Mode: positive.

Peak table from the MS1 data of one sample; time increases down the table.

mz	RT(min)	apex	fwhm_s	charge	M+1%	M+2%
658.521	13.94	1.1e1	5	-	-	-
125.968	13.94	7.7e0	3	-	-	-
111.660	13.94	6.7e0	4	-	-	-
113.511	13.94	6.1e0	4	-	-	-
703.584	13.94	5.1e0	7	-	-	-
102.510	13.94	4.1e0	4	-	-	-
286.904	13.95	1.5e1	5	-	-	-
110.022	13.96	2.5e1	18	-	-	-
284.922	13.96	2.0e1	5	-	-	-
111.963	13.96	8.1e0	5	-	-	-
111.725	13.96	2.0e0	5	-	-	-
108.522	13.97	4.1e0	4	-	-	-
158.968	13.98	1.8e1	5	-	-	-
113.516	13.99	6.1e0	6	-	-	-
111.120	13.99	3.0e0	4	-	-	-
564.563	14.00	8.1e0	4	-	-	-
125.972	14.00	7.1e0	5	-	-	-
775.604	14.00	4.1e0	5	-	-	-
140.951	14.01	6.1e0	4	-	-	-
306.877	14.01	4.1e0	3	-	-	-
603.548	14.01	2.0e0	4	-	-	-
142.991	14.02	1.5e1	4	-	-	-
654.595	14.02	3.0e0	6	-	-	-
579.699	14.02	2.0e0	4	-	-	-
146.983	14.03	5.1e0	5	-	-	-
161.978	14.03	5.1e0	4	-	-	-
141.000	14.04	3.8e1	12	-	-	-
165.985	14.04	1.8e1	6	-	-	-
113.968	14.04	1.7e1	6	-	-	-
355.288	14.04	5.1e0	5	-	-	-
103.959	14.04	4.1e0	5	-	-	-
550.554	14.05	4.1e0	5	-	-	-
113.018	14.06	3.5e1	16	-	-	-
186.983	14.06	3.4e1	9	-	-	-
140.468	14.06	6.1e0	7	-	-	-
618.616	14.06	3.0e0	5	-	-	-
182.969	14.07	3.6e1	4	-	-	-
102.132	14.07	1.0e1	6	-	-	-
138.974	14.07	9.4e0	3	-	-	-
178.990	14.07	6.1e0	9	-	-	-
